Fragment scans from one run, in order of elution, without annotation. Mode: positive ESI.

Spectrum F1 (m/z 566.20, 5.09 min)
**very strong [50-100%]** 221.65,520.20,202.11
**strong [20-50%]** 294.34,196.69
**medium [5-20%]** 332.02,202.02,202.19,538.21,196.77,294.31,196.61,196.64,563.47,196.74
**weak [0-5%]** 294.38,294.29,561.52

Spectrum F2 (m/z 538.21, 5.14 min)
**very strong [50-100%]** 221.65,202.11
**strong [20-50%]** 294.34,196.69
**medium [5-20%]** 332.03,202.19,202.03,196.61,474.19,196.77,360.53

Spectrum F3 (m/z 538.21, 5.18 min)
**very strong [50-100%]** 221.65,202.11
**strong [20-50%]** 294.30,196.70
**medium [5-20%]** 332.02,202.19,202.03,196.78,196.62,196.65,474.19,294.26,221.63,196.74,363.91,221.68

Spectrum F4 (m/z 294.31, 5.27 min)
**very strong [50-100%]** 221.65,202.11
**strong [20-50%]** 294.34,196.70
**medium [5-20%]** 202.02,73.58,202.19,196.78,196.62,83.00,87.42

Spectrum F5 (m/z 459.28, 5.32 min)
**very strong [50-100%]** 221.65,202.11
**strong [20-50%]** 294.32,196.70
**medium [5-20%]** 332.01,202.19,202.02,196.78,196.62,415.25,196.65,202.13,196.75,202.08
**weak [0-5%]** 177.11,371.23

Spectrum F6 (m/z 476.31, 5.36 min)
**very strong [50-100%]** 221.65,202.10
**strong [20-50%]** 294.30,196.69
**medium [5-20%]** 332.02,202.19,202.02,196.61,196.77,196.74,196.64
**weak [0-5%]** 202.14,294.36,360.53,360.73

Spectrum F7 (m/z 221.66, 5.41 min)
**very strong [50-100%]** 221.65,202.11
**strong [20-50%]** 196.69
**medium [5-20%]** 202.02,73.58,196.61,196.77,87.42,83.01
**weak [0-5%]** 73.57,202.45,183.82,58.99

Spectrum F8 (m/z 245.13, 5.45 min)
**very strong [50-100%]** 221.66,217.13,202.11
**strong [20-50%]** 120.08,196.69
**medium [5-20%]** 202.19,202.02,196.61,73.58,73.58,196.77,196.65,73.59,87.42,196.74,83.01,172.11
**weak [0-5%]** 202.14,90.16

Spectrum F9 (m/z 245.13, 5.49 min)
**very strong [50-100%]** 217.13,221.66,120.08
**strong [20-50%]** 202.11,196.70
**medium [5-20%]** 202.03,202.19,73.58,172.11,196.61,196.77,131.05,87.42,196.74
**weak [0-5%]** 196.65,83.01

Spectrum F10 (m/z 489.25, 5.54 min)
**very strong [50-100%]** 221.66,202.11,245.13
**strong [20-50%]** 294.32,196.70
**medium [5-20%]** 332.02,202.02,202.19,196.78,196.65,196.62,196.75
**weak [0-5%]** 360.54

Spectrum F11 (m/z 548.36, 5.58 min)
**very strong [50-100%]** 221.66,503.31,202.11
**strong [20-50%]** 294.33,196.70
**medium [5-20%]** 332.02,202.03,202.19,294.29,196.78,196.62,196.65,196.75,202.13,202.09
**weak [0-5%]** 415.25,459.29

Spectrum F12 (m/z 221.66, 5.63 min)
**very strong [50-100%]** 221.66,202.11
**strong [20-50%]** 196.70
**medium [5-20%]** 202.19,202.02,73.58,196.65,196.62,196.78,73.58,196.75,87.42,221.68,83.00
**weak [0-5%]** 202.07,202.14,201.75,196.83,132.20,200.33,90.16,179.18,108.50,154.07,87.41,85.90,221.75,73.64

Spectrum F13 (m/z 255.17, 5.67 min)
**very strong [50-100%]** 221.66,202.11
**strong [20-50%]** 196.70
**medium [5-20%]** 130.12,209.16,73.59,202.02,196.78,196.62,87.42,227.17,83.01
**weak [0-5%]** 166.12,87.45

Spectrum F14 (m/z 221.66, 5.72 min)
**very strong [50-100%]** 221.66,202.11
**strong [20-50%]** 196.70
**medium [5-20%]** 73.58,202.19,196.78,196.62,87.42,83.01
**weak [0-5%]** 167.47,63.99,215.24,184.05,142.82,156.76,121.10,116.74,110.11

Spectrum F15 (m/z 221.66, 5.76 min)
**very strong [50-100%]** 221.66,202.11
**strong [20-50%]** 196.70
**medium [5-20%]** 73.57,196.78,196.62,87.42,83.00,87.40
**weak [0-5%]** 184.05,183.61,213.04,161.12,105.23,61.01,112.98

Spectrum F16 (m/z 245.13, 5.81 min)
**very strong [50-100%]** 221.66,202.11
**strong [20-50%]** 196.69
**medium [5-20%]** 202.02,73.57,121.08,202.19,218.14,120.08,196.77,87.42,83.00

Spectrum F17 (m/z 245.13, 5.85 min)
**very strong [50-100%]** 221.65,202.10
**strong [20-50%]** 196.70
**medium [5-20%]** 73.57,202.02,202.19,218.14,120.08,196.61,196.78,121.08,196.65,196.74,87.42,83.01

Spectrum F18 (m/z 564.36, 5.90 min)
**very strong [50-100%]** 221.65,202.11
**strong [20-50%]** 294.28,196.69
**medium [5-20%]** 332.02,294.24,202.03,202.19,196.77,196.61,196.65,196.74
**weak [0-5%]** 503.30,363.91,312.11,196.60

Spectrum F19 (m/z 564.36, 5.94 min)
**very strong [50-100%]** 221.66,202.10
**strong [20-50%]** 294.32,196.70
**medium [5-20%]** 332.02,202.02,202.19,196.78,196.62,196.65,221.64,196.75,294.36

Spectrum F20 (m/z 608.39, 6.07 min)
**very strong [50-100%]** 221.66,202.10
**strong [20-50%]** 294.35,196.70
**medium [5-20%]** 332.02,202.02,202.19,196.62,196.78,196.65,547.33,196.75,563.55,196.60
**weak [0-5%]** 309.19,196.73,397.24

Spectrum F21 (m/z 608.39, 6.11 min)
**very strong [50-100%]** 221.66,202.10
**strong [20-50%]** 294.32,196.69
**medium [5-20%]** 332.02,202.02,202.19,196.61,196.77,196.65,196.74,294.37,196.60
**weak [0-5%]** 563.56,363.91

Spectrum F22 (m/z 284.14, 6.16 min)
**very strong [50-100%]** 221.66,202.10,130.06
**strong [20-50%]** 196.70
**medium [5-20%]** 170.06,202.02,202.19,73.56,132.08,196.78,196.62,196.65,196.75,87.42,83.01

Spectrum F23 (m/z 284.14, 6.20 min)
**very strong [50-100%]** 130.06,221.66
**strong [20-50%]** 202.10,170.06,132.08,196.70
**medium [5-20%]** 202.19,202.02,73.57,196.62,196.78,87.42,196.65,153.07
**weak [0-5%]** 196.74,83.01

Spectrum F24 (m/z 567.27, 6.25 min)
**very strong [50-100%]** 221.66,202.11
**strong [20-50%]** 294.34,196.69
**medium [5-20%]** 284.14,332.02,202.02,202.19,196.77,196.61,196.64,563.56,196.74
**weak [0-5%]** 202.13,201.94

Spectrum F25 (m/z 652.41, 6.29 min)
**very strong [50-100%]** 221.66,202.11
**strong [20-50%]** 294.33,196.70
**medium [5-20%]** 332.02,202.02,202.19,196.78,196.62,196.65,563.55
**weak [0-5%]** 201.75

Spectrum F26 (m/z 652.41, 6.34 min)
**very strong [50-100%]** 221.66,202.11
**strong [20-50%]** 294.33,196.69
**medium [5-20%]** 332.03,202.19,202.02,196.61,196.77,196.64,563.55,202.13,196.74
**weak [0-5%]** 563.17,294.39

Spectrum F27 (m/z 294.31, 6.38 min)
**very strong [50-100%]** 221.66,202.11
**strong [20-50%]** 294.30,196.70
**medium [5-20%]** 202.19,73.57,196.78,196.61,87.42,83.00

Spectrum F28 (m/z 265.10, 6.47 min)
**very strong [50-100%]** 221.66,202.11
**strong [20-50%]** 196.70
**medium [5-20%]** 73.58,202.19,196.78,196.62,206.08,265.10,87.42,83.01

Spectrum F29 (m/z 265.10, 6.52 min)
**very strong [50-100%]** 221.65,202.11
**strong [20-50%]** 196.70
**medium [5-20%]** 202.19,73.58,196.62,196.78,83.01,206.08,87.42
**weak [0-5%]** 265.10

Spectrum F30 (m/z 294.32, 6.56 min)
**very strong [50-100%]** 221.66,202.11
**strong [20-50%]** 294.31,196.70
**medium [5-20%]** 202.19,73.58,196.62,196.78,87.42,83.01

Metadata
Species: Actinomycetes
Dataset: T ISH SEVEN STRAIN MODELLING
